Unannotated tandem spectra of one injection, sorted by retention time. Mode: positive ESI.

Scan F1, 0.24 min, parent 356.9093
[
90.9767(100)
220.9348(60)
288.9216(23)
]

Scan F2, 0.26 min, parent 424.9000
[
90.9767(100)
220.9347(73)
288.9215(39)
80.9480(8)
360.8526(4)
158.9639(2)
]

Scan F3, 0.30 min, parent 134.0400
[
120.0236(100)
111.0233(72)
97.0076(51)
134.0393(42)
84.9598(12)
78.9972(7)
125.0026(6)
102.0131(6)
93.0126(4)
102.9703(3)
61.0401(3)
106.9920(2)
92.9497(2)
]

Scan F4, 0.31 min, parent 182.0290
[
159.0132(100)
113.9637(64)
131.9742(34)
130.9819(18)
159.9692(15)
144.9976(15)
141.9587(13)
116.9662(12)
156.9974(8)
72.9374(5)
160.0134(5)
158.0170(3)
90.9477(3)
]

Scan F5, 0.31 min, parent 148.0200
[
97.0076(100)
111.0233(64)
148.0185(49)
125.0025(41)
120.0236(37)
130.0080(25)
88.9526(23)
106.9919(14)
78.9971(12)
139.0181(11)
134.0391(11)
84.9598(10)
138.0342(9)
125.0389(9)
121.9663(7)
106.9634(6)
123.9644(6)
93.0127(4)
]

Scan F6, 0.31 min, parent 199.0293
[
125.0026(100)
158.0030(48)
106.9920(38)
84.9598(31)
176.0132(30)
74.0966(26)
184.9693(21)
97.0077(15)
174.9850(14)
168.9740(9)
143.9966(9)
100.0757(8)
102.9700(7)
186.0236(5)
128.9509(5)
144.9973(4)
113.9635(4)
78.9972(3)
]

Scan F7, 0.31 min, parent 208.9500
[
84.9598(100)
148.0186(97)
184.9695(68)
143.9967(55)
130.0079(53)
190.9554(39)
172.9428(28)
120.0234(26)
102.9700(22)
174.9853(19)
97.0074(18)
125.9865(17)
120.9808(10)
152.9648(7)
170.9762(6)
145.9664(5)
185.9719(5)
162.0079(5)
]

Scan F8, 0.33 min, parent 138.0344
[
121.0397(100)
111.0232(41)
138.0341(38)
128.9508(34)
55.9349(26)
97.0078(18)
56.9652(11)
124.0151(9)
114.9714(8)
88.9685(5)
110.0600(5)
121.0082(4)
93.0448(2)
115.0145(2)
84.9597(2)
121.0645(2)
113.9636(2)
106.0078(2)
]

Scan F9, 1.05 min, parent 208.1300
[
84.9598(100)
143.9967(46)
149.0599(24)
102.9703(19)
125.9860(17)
208.1331(16)
167.9768(3)
185.9881(3)
162.0070(3)
184.9694(3)
120.9812(3)
203.9378(3)
107.0490(2)
157.9931(2)
]

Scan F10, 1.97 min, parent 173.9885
[
125.0026(100)
128.9507(88)
146.9614(65)
135.9457(38)
153.9560(31)
106.9921(31)
55.9349(30)
158.0031(22)
97.0079(21)
114.9715(21)
125.9610(21)
158.9617(15)
88.9685(14)
107.9504(12)
87.0441(6)
132.0363(5)
106.9794(5)
118.0865(5)
]

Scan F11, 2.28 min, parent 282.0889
[
206.0390(100)
124.0869(60)
158.0068(45)
108.0443(31)
282.0895(24)
92.0494(17)
207.0428(16)
125.0907(14)
205.0471(14)
213.1136(7)
157.0149(6)
109.0477(6)
204.0438(6)
159.0103(5)
122.0714(5)
110.0596(4)
93.0527(3)
156.0115(3)
]

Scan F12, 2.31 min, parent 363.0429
[
353.0593(100)
363.0436(55)
335.0480(34)
208.0394(24)
226.0498(13)
354.0623(10)
317.0368(6)
180.0447(5)
84.9597(5)
344.0537(5)
198.0549(5)
271.0874(4)
278.0118(3)
231.9961(3)
289.0964(2)
336.0514(2)
]

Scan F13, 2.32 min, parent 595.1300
[
317.0464(100)
485.3026(18)
371.0683(14)
353.0598(10)
344.0547(9)
318.0493(5)
301.0718(4)
465.0839(4)
267.3253(3)
237.1121(3)
368.3119(3)
177.1422(3)
276.8014(3)
91.9865(2)
]

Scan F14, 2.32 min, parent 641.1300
[
371.0698(100)
353.0592(75)
363.0435(48)
335.0487(26)
613.1309(20)
381.0535(16)
595.1237(12)
208.0395(10)
354.0623(4)
317.0385(4)
279.0915(4)
353.1017(3)
372.0717(3)
226.0504(3)
614.1330(3)
596.1208(3)
364.0480(2)
]

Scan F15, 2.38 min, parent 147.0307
[
124.0148(100)
88.9526(61)
123.9641(22)
84.9599(20)
122.0190(20)
97.0076(16)
142.0257(12)
106.9631(7)
123.0228(7)
124.9738(6)
102.9702(6)
130.0081(5)
120.0227(4)
86.9556(4)
86.9643(4)
105.9537(3)
143.1362(3)
139.9818(3)
]

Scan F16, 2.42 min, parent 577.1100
[
307.0852(100)
204.0438(15)
124.0869(11)
184.0063(9)
308.0892(8)
241.1073(5)
136.0392(3)
123.0789(3)
148.0505(2)
120.0445(2)
]

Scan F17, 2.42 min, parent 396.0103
[
345.0001(100)
363.0107(23)
326.9886(12)
346.0018(10)
272.0013(6)
290.0111(4)
372.9946(4)
58.9954(3)
368.0152(2)
364.0131(2)
]

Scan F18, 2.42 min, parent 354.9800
[
345.0000(100)
272.0017(14)
326.9890(14)
290.0116(14)
58.9954(7)
346.0020(7)
231.9941(5)
333.0063(5)
308.9781(3)
250.0061(3)
]

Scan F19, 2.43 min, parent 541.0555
[
156.0113(100)
271.0314(56)
108.0443(18)
92.0494(11)
272.0339(4)
116.0276(4)
157.0149(3)
]

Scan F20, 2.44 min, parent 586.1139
[
271.0316(100)
156.0115(84)
314.9953(12)
108.0444(9)
272.0344(6)
92.0494(5)
116.0275(3)
315.9979(3)
157.0150(3)
]

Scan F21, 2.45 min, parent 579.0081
[
345.0004(100)
308.9870(40)
363.0105(21)
579.0031(13)
290.0111(11)
326.9910(10)
272.0007(9)
485.3026(5)
346.0023(4)
307.0857(4)
58.9954(3)
494.7425(3)
503.9681(2)
364.0096(2)
180.8952(2)
111.9810(2)
]

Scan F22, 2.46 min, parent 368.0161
[
345.0001(100)
363.0105(24)
326.9890(17)
346.0037(6)
290.0112(6)
272.0001(5)
290.2513(3)
73.0051(3)
58.9954(3)
336.0723(3)
263.7784(2)
138.8998(2)
79.9657(2)
]

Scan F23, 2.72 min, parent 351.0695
[
351.0696(100)
173.0950(49)
205.0848(30)
90.9768(9)
174.0990(4)
287.1067(3)
282.9051(1)
228.1241(1)
206.0882(1)
]

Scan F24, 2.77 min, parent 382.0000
[
358.9892(100)
377.0001(17)
340.9785(13)
359.9910(6)
322.9675(3)
]

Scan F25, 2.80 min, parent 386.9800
[
358.9888(100)
232.9284(35)
377.0004(28)
250.9399(8)
376.2523(8)
326.0554(7)
122.9472(7)
168.9299(7)
198.9121(7)
142.1578(6)
106.0521(6)
170.9084(6)
69.9785(6)
]

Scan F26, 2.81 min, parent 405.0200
[
358.9888(100)
377.0001(18)
340.9790(11)
359.9906(9)
343.1185(2)
58.8877(2)
]

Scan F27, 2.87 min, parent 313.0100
[
184.0064(100)
148.0505(29)
136.0393(27)
120.0444(21)
93.0336(13)
138.0551(12)
130.0166(12)
65.0389(9)
108.0443(7)
185.0105(5)
247.0376(4)
248.9002(3)
266.9106(3)
]

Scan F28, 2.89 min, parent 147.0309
[
124.0149(100)
88.9526(41)
123.9645(35)
84.9598(26)
97.0076(14)
122.0194(14)
142.0254(13)
106.9632(12)
123.0229(4)
87.9562(4)
86.9559(4)
102.9705(4)
64.9276(3)
147.0310(3)
130.0080(3)
98.9237(2)
101.1382(2)
]

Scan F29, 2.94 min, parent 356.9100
[
90.9766(100)
220.9345(46)
288.9210(19)
191.2141(5)
83.9605(5)
84.9345(5)
101.9740(4)
68.0110(4)
]

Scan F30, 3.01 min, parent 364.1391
[
350.1238(100)
332.1131(33)
351.1279(10)
194.1178(6)
224.9401(5)
290.1001(4)
157.8564(3)
206.9283(3)
172.1576(3)
206.0869(3)
180.9431(3)
156.0793(3)
]

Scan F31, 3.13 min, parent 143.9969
[
84.9598(100)
79.0181(30)
102.9703(26)
122.0193(21)
88.0232(19)
120.9809(12)
56.9653(6)
121.9663(4)
70.0129(3)
120.0235(2)
]

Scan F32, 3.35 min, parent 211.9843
[
149.0600(100)
105.0336(66)
88.9527(55)
147.9897(23)
150.0633(22)
83.0217(20)
195.1229(10)
82.0264(9)
106.0370(9)
89.0600(8)
106.9630(8)
84.9598(8)
84.9381(5)
108.9705(5)
]

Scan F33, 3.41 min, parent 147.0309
[
124.0150(100)
123.9645(62)
88.9527(41)
84.9599(30)
122.0194(15)
142.0257(13)
106.9633(11)
64.9276(6)
97.0079(5)
102.9707(4)
123.0230(4)
92.0183(3)
140.8929(2)
56.9653(2)
104.9666(2)
94.0164(2)
80.0348(2)
]

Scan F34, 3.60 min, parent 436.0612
[
385.0492(100)
367.0386(65)
395.0339(11)
386.0519(8)
349.0252(7)
368.0412(6)
370.0251(5)
413.0433(3)
408.0667(2)
390.0536(2)
]

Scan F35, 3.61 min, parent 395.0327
[
385.0492(100)
367.0387(73)
386.0515(11)
370.0262(8)
368.0399(6)
349.0266(6)
352.0148(4)
395.0350(3)
355.0452(3)
]

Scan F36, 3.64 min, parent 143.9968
[
84.9598(100)
79.0180(61)
88.0232(40)
102.9702(24)
122.0192(23)
120.9808(11)
56.9652(9)
70.0128(7)
121.9661(4)
120.0237(2)
134.0124(2)
97.0283(2)
]

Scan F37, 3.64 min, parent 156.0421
[
156.0422(100)
113.9637(59)
72.9374(28)
131.9745(26)
74.0968(17)
56.9653(14)
84.9598(11)
90.9478(9)
130.0628(9)
126.9554(4)
115.9643(3)
114.0545(3)
95.0853(2)
74.9377(2)
139.0750(2)
109.0655(2)
132.9767(2)
149.9851(2)
]

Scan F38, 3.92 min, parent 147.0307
[
124.0149(100)
123.9645(63)
84.9598(32)
88.9526(18)
142.0253(16)
64.9276(11)
122.0193(10)
97.0074(9)
106.9632(5)
83.0130(4)
120.9809(4)
102.9706(4)
143.9973(4)
105.9540(4)
147.0308(3)
100.0750(3)
]

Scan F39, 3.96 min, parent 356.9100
[
90.9767(100)
220.9346(57)
288.9221(23)
95.0160(3)
163.1680(3)
149.8992(3)
83.0044(3)
51.0428(2)
]

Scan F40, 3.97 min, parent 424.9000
[
90.9767(100)
220.9339(69)
288.9203(32)
235.2712(6)
137.1584(5)
104.8566(5)
]

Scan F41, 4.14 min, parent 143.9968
[
84.9598(100)
79.0181(88)
88.0232(55)
102.9703(24)
122.0192(19)
56.9652(13)
120.9808(10)
70.0129(10)
121.9661(8)
97.0285(3)
134.0125(3)
]

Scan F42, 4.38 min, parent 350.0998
[
350.1002(100)
90.9767(35)
257.1899(6)
282.9043(3)
220.9347(3)
258.1916(2)
334.2834(2)
198.0853(2)
136.1387(1)
]

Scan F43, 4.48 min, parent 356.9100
[
90.9767(100)
220.9348(71)
288.9211(21)
104.0758(3)
161.9556(3)
]

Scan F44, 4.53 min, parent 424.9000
[
90.9766(100)
220.9348(72)
288.9209(32)
412.9674(5)
340.0059(4)
179.0100(3)
]

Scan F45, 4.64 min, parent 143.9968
[
79.0180(100)
84.9598(74)
88.0232(71)
102.9703(20)
122.0192(15)
56.9652(14)
70.0128(13)
121.9662(9)
120.9808(9)
97.0284(3)
81.0145(2)
]

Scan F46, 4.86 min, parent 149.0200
[
149.0238(100)
122.0195(55)
105.0334(40)
121.0284(32)
87.0441(28)
88.9524(11)
99.0034(10)
126.9716(9)
67.9351(8)
132.0039(8)
105.9626(7)
]

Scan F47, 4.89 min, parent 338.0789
[
338.0789(100)
320.0898(13)
171.1375(2)
98.8711(2)
]

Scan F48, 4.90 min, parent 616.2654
[
268.0966(100)
286.1069(55)
300.1226(44)
269.0999(10)
287.1105(5)
301.1262(5)
89.0597(2)
]

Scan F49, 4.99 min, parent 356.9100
[
90.9766(100)
220.9346(63)
288.9211(19)
158.9637(3)
220.9548(3)
299.3587(2)
]

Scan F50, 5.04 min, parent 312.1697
[
267.1126(100)
284.0901(42)
266.0804(39)
248.9007(31)
192.9107(22)
266.9111(20)
144.0633(18)
84.9601(10)
90.9766(6)
241.0844(5)
299.3041(5)
188.8143(5)
]

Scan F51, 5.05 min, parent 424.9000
[
90.9766(100)
220.9350(71)
288.9207(31)
387.7003(3)
92.0507(3)
121.9677(3)
220.7807(3)
401.6760(3)
126.9592(3)
70.9905(2)
]

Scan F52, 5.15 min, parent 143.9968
[
79.0180(100)
88.0232(67)
84.9598(50)
56.9652(14)
102.9702(13)
70.0128(12)
122.0192(10)
121.9661(10)
120.9808(6)
97.0284(3)
81.0144(2)
]

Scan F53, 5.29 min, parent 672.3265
[
268.0965(100)
286.1069(53)
314.1380(44)
269.0998(7)
287.1100(4)
315.1411(4)
]

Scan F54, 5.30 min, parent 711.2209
[
398.0912(100)
416.1017(28)
316.0853(15)
399.0944(10)
370.0601(5)
334.0959(5)
417.1043(3)
346.0960(2)
328.0849(2)
298.0740(2)
360.0756(2)
]

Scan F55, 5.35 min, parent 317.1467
[
270.1024(100)
288.1128(55)
269.0997(24)
271.1049(20)
289.1157(13)
287.1103(11)
268.0967(10)
286.1075(6)
]

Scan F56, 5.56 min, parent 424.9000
[
90.9766(100)
220.9348(73)
288.9213(36)
]

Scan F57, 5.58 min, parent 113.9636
[
71.0294(100)
80.0346(25)
72.9373(13)
96.0809(8)
91.0011(5)
90.9476(5)
100.0242(4)
72.0810(3)
]

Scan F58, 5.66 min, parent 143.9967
[
79.0180(100)
88.0232(66)
84.9597(31)
121.9662(12)
70.0128(11)
56.9652(11)
102.9702(8)
122.0192(6)
120.9808(4)
97.0284(4)
]

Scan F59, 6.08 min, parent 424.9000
[
90.9766(100)
220.9349(59)
288.9219(32)
357.1474(12)
]

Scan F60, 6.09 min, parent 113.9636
[
71.0294(100)
80.0346(23)
72.9374(14)
90.9475(6)
91.0011(6)
96.0809(4)
68.0499(4)
100.0243(4)
72.0811(4)
]

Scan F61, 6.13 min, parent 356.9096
[
90.9767(100)
220.9347(56)
288.9214(18)
158.9641(2)
]

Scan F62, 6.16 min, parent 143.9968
[
79.0181(100)
88.0232(63)
84.9598(19)
121.9662(18)
56.9653(12)
70.0129(12)
102.9703(5)
97.0285(3)
62.9295(3)
122.0192(3)
120.9809(2)
]

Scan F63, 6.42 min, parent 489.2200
[
421.2321(100)
401.1689(40)
90.9766(37)
146.9815(34)
80.9478(17)
158.9638(16)
216.9231(14)
321.1440(14)
64.9777(12)
474.2502(9)
432.5237(9)
243.8276(8)
459.2664(8)
118.1547(8)
130.1009(8)
126.1690(8)
51.0525(6)
]

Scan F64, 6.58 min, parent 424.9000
[
90.9767(100)
220.9347(62)
288.9214(28)
220.9548(3)
89.0597(2)
]

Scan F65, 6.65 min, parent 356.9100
[
90.9766(100)
220.9346(56)
288.9216(20)
158.9646(6)
]

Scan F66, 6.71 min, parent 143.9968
[
79.0180(100)
88.0232(69)
121.9661(40)
84.9598(16)
70.0128(13)
56.9652(12)
62.9294(7)
102.9702(4)
103.9554(4)
97.0284(3)
]

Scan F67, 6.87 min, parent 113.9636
[
71.0294(100)
80.0345(27)
72.9374(13)
96.0807(7)
91.0012(5)
95.0603(5)
68.0498(5)
90.9476(3)
100.0243(3)
72.0810(3)
69.0701(2)
62.0240(2)
]

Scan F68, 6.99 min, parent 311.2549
[
311.2538(100)
107.9669(53)
90.9764(51)
158.9638(10)
156.0771(9)
211.8015(8)
87.8655(7)
68.9829(6)
]

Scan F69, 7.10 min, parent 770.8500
[
226.9515(100)
158.9641(69)
90.9766(57)
362.9246(11)
310.8923(4)
]

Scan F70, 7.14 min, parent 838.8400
[
226.9515(100)
158.9641(50)
90.9765(40)
362.9284(15)
430.9179(6)
752.4677(5)
135.0278(4)
342.7559(4)
290.7534(4)
151.9818(4)
371.1498(4)
211.2258(4)
59.9660(4)
]

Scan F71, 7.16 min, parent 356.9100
[
90.9767(100)
220.9348(56)
288.9213(25)
]

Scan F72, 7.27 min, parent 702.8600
[
226.9517(100)
158.9642(58)
90.9767(57)
362.9267(11)
89.0596(3)
74.0839(2)
]

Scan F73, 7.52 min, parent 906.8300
[
226.9515(100)
158.9638(51)
90.9766(46)
362.9273(18)
430.9139(6)
227.9548(4)
70.9257(4)
50.0151(3)
]

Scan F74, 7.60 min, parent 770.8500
[
226.9517(100)
158.9641(56)
90.9766(55)
362.9273(17)
430.9131(2)
614.6924(2)
]

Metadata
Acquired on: Q Exactive
Study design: Human stool samples from people with inflammatory bowel disease were analysed by untargeted LC-MS/MS in positive mode. The set includes solvent blanks, washes, standard mixes and a QC.
Preparation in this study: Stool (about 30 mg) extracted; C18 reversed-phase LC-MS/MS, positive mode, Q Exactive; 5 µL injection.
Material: standard mix
Run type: standard
Method: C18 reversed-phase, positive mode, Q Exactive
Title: SEED - Hyperbaric
Keywords: stool
